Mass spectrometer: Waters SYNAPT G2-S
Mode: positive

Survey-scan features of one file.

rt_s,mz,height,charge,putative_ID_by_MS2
110,316.096,2.3e3,-,
110,224.092,2.2e3,-,
110,124.076,2.2e3,-,
110,140.071,2.0e3,-,
110,303.072,2.0e3,-,
110,125.072,1.9e3,-,
115,197.067,2.3e5,-,
115,207.111,1.3e5,-,
115,302.160,7.9e4,-,
115,121.029,2.8e4,-,
115,150.056,2.5e4,-,
115,174.092,2.2e4,-,
115,279.134,1.6e4,-,
115,274.165,1.5e4,-,
115,206.045,1.5e4,-,
115,401.142,1.4e4,-,
115,248.095,1.3e4,-,
115,209.128,1.1e4,-,
115,152.108,8.4e3,-,
115,129.055,7.6e3,-,
115,213.124,6.2e3,-,
115,240.123,5.8e3,-,
115,255.084,4.9e3,-,
115,194.118,4.7e3,-,
115,220.097,4.6e3,-,
115,222.076,4.5e3,-,
115,192.103,4.4e3,-,
115,274.092,4.3e3,-,
115,178.051,4.1e3,-,
115,107.050,3.9e3,-,
115,254.102,3.1e3,-,
115,292.102,2.9e3,-,
115,204.087,2.9e3,-,
115,299.110,2.3e3,-,
115,178.087,2.2e3,-,
115,122.061,2.1e3,-,
115,241.070,2.1e3,-,
115,204.102,1.9e3,-,
119,181.073,2.9e6,1,C7H9N4O2+
119,132.045,6.1e4,-,
119,247.129,3.9e4,-,
119,195.113,1.9e4,-,
119,173.081,1.1e4,-,
119,267.132,6.2e3,-,
119,283.128,6.0e3,-,
119,369.081,4.7e3,-,
119,381.079,4.4e3,-,
119,238.107,4.2e3,-,
119,122.026,4.1e3,-,
119,224.129,4.1e3,-,
119,229.118,4.0e3,-,
119,157.085,3.8e3,-,
119,218.082,3.7e3,-,
119,126.055,3.6e3,-,
119,269.112,3.6e3,-,
119,387.164,3.5e3,-,
119,116.071,3.4e3,-,
119,250.109,3.4e3,-,
119,277.117,3.3e3,-,
119,222.113,3.0e3,-,
119,234.077,2.9e3,-,
119,154.087,2.8e3,-,
119,367.101,2.7e3,-,
119,264.086,2.5e3,-,
119,178.123,2.4e3,-,
119,155.071,2.4e3,-,
119,238.071,2.3e3,-,
119,206.118,2.0e3,-,
122,188.071,4.3e5,-,
122,146.061,2.0e5,-,
122,151.040,1.6e5,-,
122,316.176,9.4e4,-,
122,144.081,6.5e4,-,
122,399.126,6.3e4,1,
122,118.066,5.8e4,-,
122,385.147,4.2e4,-,
122,205.098,3.9e4,-,
122,170.061,2.7e4,-,
122,360.202,2.4e4,-,
122,123.045,1.6e4,-,
122,309.142,1.5e4,-,
122,302.197,1.4e4,-,
122,132.103,1.4e4,-,
122,196.096,1.3e4,-,
122,223.096,9.8e3,-,
122,344.207,9.6e3,-,
122,281.149,8.2e3,-,
122,190.086,6.2e3,-,
122,215.090,6.1e3,-,
122,134.061,5.9e3,-,
122,160.076,5.2e3,-,
122,326.161,4.2e3,-,
122,269.150,3.8e3,-,
122,183.113,3.6e3,-,
122,163.040,3.6e3,-,
122,211.109,3.2e3,-,
122,139.039,3.0e3,-,
122,162.023,2.4e3,-,
122,111.045,2.3e3,-,
122,234.113,2.2e3,-,
122,133.102,2.2e3,-,
122,252.123,2.1e3,-,
122,264.124,1.9e3,-,
127,395.095,4.9e4,-,
127,317.121,1.7e4,-,
127,147.045,1.2e4,-,
127,153.055,1.2e4,-,
127,166.087,1.1e4,-,
127,137.060,9.5e3,-,
127,235.108,9.0e3,-,
127,346.223,8.8e3,-,
127,165.055,8.4e3,-,
127,194.081,8.1e3,-,
127,162.056,7.3e3,-,
127,338.087,7.3e3,1,
127,211.058,6.2e3,-,
127,125.060,5.8e3,-,
127,210.113,5.4e3,-,
127,261.124,4.7e3,-,
127,208.098,3.3e3,-,
127,327.141,3.1e3,-,
127,223.059,2.9e3,-,
127,425.142,2.7e3,-,
127,278.103,2.6e3,-,
127,236.091,2.4e3,-,
127,119.050,2.1e3,-,
127,421.122,2.1e3,-,
131,245.093,3.3e4,-,
131,176.071,1.8e4,-,
131,217.098,1.2e4,-,
131,197.093,9.4e3,-,
131,353.084,8.0e3,-,
131,197.129,7.7e3,-,
131,263.139,7.4e3,-,
131,237.074,6.3e3,-,
131,195.065,6.0e3,-,
131,252.085,5.7e3,-,
131,193.049,5.5e3,-,
131,227.139,4.3e3,-,
131,179.071,4.1e3,-,
131,211.095,4.0e3,-,
131,271.098,3.5e3,-,
131,149.060,3.5e3,-,
131,311.147,2.7e3,-,
131,325.127,2.7e3,-,
131,257.084,2.5e3,-,
131,227.126,2.5e3,-,
131,240.091,2.4e3,-,
131,205.048,2.3e3,-,
131,250.070,2.0e3,-,
136,225.074,1.5e4,-,
136,381.115,9.7e3,-,
136,439.157,9.6e3,-,
136,255.103,8.3e3,-,
136,303.140,7.6e3,-,
136,342.191,7.3e3,-,
136,152.071,5.9e3,-,
136,379.099,5.7e3,-,
136,351.068,4.9e3,-,
136,225.124,4.5e3,-,
136,205.086,3.6e3,-,
136,235.058,3.6e3,-,
136,285.130,3.5e3,-,
136,197.080,3.4e3,-,
136,350.086,3.3e3,-,
136,163.076,3.1e3,-,
136,409.111,2.3e3,-,
136,205.123,2.2e3,-,
136,309.131,2.1e3,-,
136,189.053,1.9e3,-,
139,130.050,2.1e5,1,
139,265.118,1.4e5,-,C13H16N2O4 [M+H]+
139,243.134,4.1e4,-,
139,248.092,4.0e4,-,
139,129.067,2.9e4,-,
139,136.076,2.7e4,-,
139,247.108,2.0e4,-,
139,147.077,1.9e4,-,
139,263.103,1.3e4,-,
139,175.087,7.8e3,-,
139,219.113,7.5e3,-,
139,134.060,6.7e3,-,
139,220.097,5.5e3,-,
139,207.065,5.3e3,-,
139,158.061,5.1e3,-,
139,167.107,3.5e3,-,
139,174.055,3.2e3,-,
139,437.142,2.4e3,-,
144,287.100,2.7e5,-,
144,118.066,1.5e5,-,
144,202.048,1.1e5,-,
144,105.034,7.2e4,-,
144,431.115,5.0e4,1,
144,177.055,3.4e4,1,
144,283.115,3.1e4,-,
144,397.110,2.5e4,-,
144,145.029,1.5e4,-,
144,123.045,1.5e4,-,
144,330.191,1.4e4,-,
144,383.131,1.3e4,1,
144,274.069,1.2e4,-,
144,241.105,1.2e4,-,
144,340.176,9.2e3,-,
144,180.065,7.7e3,-,
144,393.079,7.5e3,1,
144,246.074,6.1e3,-,
144,293.100,5.5e3,-,
144,209.115,5.1e3,-,
144,423.163,5.0e3,-,
144,117.034,4.6e3,-,
144,251.138,3.4e3,-,
144,467.188,3.4e3,-,
144,217.046,3.1e3,-,
144,186.056,2.8e3,-,
148,147.045,1.5e4,-,
148,221.079,1.1e4,-,
148,229.105,9.3e3,-,
148,326.196,5.6e3,-,
148,105.070,4.5e3,-,
148,339.105,2.6e3,-,
148,209.080,2.4e3,-,
148,385.109,2.4e3,-,
148,183.101,2.1e3,-,
151,425.177,1.1e4,-,
151,162.056,8.9e3,-,
151,267.121,4.5e3,-,
151,318.227,3.0e3,-,
151,427.192,2.8e3,-,
151,249.146,2.2e3,-,
156,302.196,3.6e4,1,
156,239.089,9.7e3,-,
156,367.136,7.4e3,-,
156,191.106,3.3e3,-,
156,249.110,2.4e3,-,
156,235.131,2.3e3,-,
160,225.110,8.2e4,-,
160,369.152,1.4e4,1,
160,135.045,8.9e3,-,
160,269.136,2.2e3,-,
164,130.050,1.9e4,-,
164,328.212,1.4e4,1,
164,211.145,1.1e4,-,
164,266.102,9.1e3,-,
164,327.126,2.5e3,-,
164,263.089,2.4e3,-,
164,119.086,1.9e3,-,
168,235.169,1.4e4,-,
168,237.074,1.0e4,-,
168,451.193,6.1e3,1,
168,149.096,6.0e3,-,
168,365.121,6.0e3,-,
168,260.185,5.1e3,-,
168,177.128,5.0e3,-,
168,330.227,4.8e3,-,
168,429.210,3.9e3,-,
168,209.129,3.6e3,-,
168,173.096,2.5e3,-,
173,307.078,1.3e4,-,
173,206.079,1.1e4,-,
173,199.022,8.1e3,-,
173,109.065,6.2e3,-,
173,193.086,5.7e3,-,
173,151.075,5.0e3,-,
173,164.070,4.5e3,-,
173,197.080,1.9e3,-,
176,288.124,2.2e4,-,
176,265.105,3.9e3,-,
176,229.121,3.6e3,-,
176,307.115,2.1e3,-,
176,421.147,2.0e3,-,
180,302.140,6.1e4,-,
180,344.207,4.7e4,-,
180,221.079,1.2e4,-,
180,279.132,1.0e4,-,
180,141.019,6.4e3,-,
180,213.113,5.8e3,-,
180,134.060,5.3e3,-,
180,163.076,4.6e3,-,
180,235.095,3.0e3,-,
180,427.194,2.7e3,-,
180,135.081,2.5e3,-,
184,239.089,1.5e4,-,
184,399.125,9.5e3,-,
184,321.149,7.9e3,-,
184,223.094,5.4e3,-,
184,177.055,4.9e3,-,
184,407.095,3.4e3,-,
184,217.159,2.5e3,-,
184,311.183,2.0e3,-,
184,227.125,2.0e3,-,
188,120.081,7.1e3,-,
188,316.212,6.1e3,-,
188,209.079,6.0e3,-,
188,151.076,5.3e3,-,
188,123.081,5.1e3,-,
188,385.146,4.9e3,1,
188,231.061,3.0e3,-,
193,167.071,3.8e3,-,
193,291.131,2.8e3,-,
193,323.156,2.3e3,-,
196,191.071,2.8e4,1,
196,449.178,3.8e3,-,
196,209.115,2.8e3,-,
196,107.050,2.0e3,-,
201,387.162,8.1e3,-,
201,206.082,6.8e3,-,
201,367.136,5.6e3,1,
201,463.157,5.2e3,-,
201,188.071,3.9e3,-,
201,260.090,3.1e3,-,
201,247.133,2.9e3,-,
201,130.066,2.4e3,-,
201,427.157,2.3e3,1,
204,345.152,1.5e4,-,
204,287.147,6.5e3,-,
204,273.167,2.3e3,-,
208,235.130,2.1e3,-,
213,221.079,2.9e4,-,
213,181.086,2.1e4,-,
213,135.081,1.2e4,-,
213,369.151,9.1e3,-,
213,237.044,7.9e3,-,
213,235.170,5.9e3,-,
213,163.076,4.3e3,-,
213,275.162,3.3e3,-,
213,117.070,2.3e3,-,
216,346.222,8.3e3,1,
216,304.120,4.2e3,-,
216,462.232,4.0e3,1,
216,411.199,2.6e3,-,
221,170.061,2.1e4,-,
221,332.243,8.8e3,-,
221,205.086,5.4e3,-,
221,130.050,2.1e3,-,
221,316.212,2.1e3,-,
224,272.186,7.8e3,-,
224,367.136,3.9e3,-,
224,349.090,3.0e3,-,
224,407.168,2.1e3,-,
229,369.152,2.3e4,-,
229,483.147,2.0e4,1,
229,302.196,1.2e4,-,
229,267.122,1.1e4,-,
229,193.062,3.3e3,-,
229,328.212,3.1e3,-,
229,249.112,2.7e3,-,
229,231.101,2.2e3,-,
232,383.131,2.5e4,1,
232,207.101,4.1e3,-,
236,131.050,7.7e4,-,
236,103.055,4.8e4,-,
236,241.068,6.4e3,-,
236,118.066,6.0e3,-,
236,481.131,2.7e3,-,
241,274.202,2.9e3,-,
241,425.143,2.2e3,-,
244,160.992,3.0e4,-,
244,273.076,9.7e3,-,
244,202.018,4.1e3,-,
244,481.217,2.5e3,-,
244,657.249,2.4e3,-,
244,199.181,1.9e3,-,
249,234.993,4.4e3,-,
249,105.034,1.9e3,-,
252,369.152,4.0e4,1,
252,495.198,3.1e4,-,
252,265.105,4.7e3,1,
252,367.136,4.7e3,1,
252,199.021,2.6e3,-,
252,211.094,1.9e3,-,
257,239.139,7.6e3,-,
257,333.130,3.7e3,-,
264,130.066,3.8e4,-,
264,221.078,2.9e3,-,
269,293.146,2.0e5,1,
269,271.165,1.0e5,-,
269,130.051,2.1e4,-,
269,254.139,1.4e4,-,
269,147.077,1.1e4,-,
269,125.097,7.7e3,-,
269,328.212,7.3e3,-,
269,267.120,3.2e3,-,
269,253.155,3.2e3,-,
272,369.152,1.1e6,1,C16H26NaO8+
272,311.149,9.6e4,-,C16H23O6+
272,385.123,3.3e4,1,
272,135.117,2.7e4,-,
272,265.143,2.5e4,-,
272,391.133,2.3e4,1,
272,193.062,2.2e4,2,
272,107.086,1.7e4,-,
272,193.121,1.7e4,-,
272,184.057,1.4e4,-,
272,153.128,1.4e4,-,
272,247.133,1.4e4,-,
272,275.128,1.2e4,-,
272,400.081,9.2e3,1,
272,431.122,6.7e3,-,
272,118.066,4.4e3,-,
272,231.138,4.4e3,-,
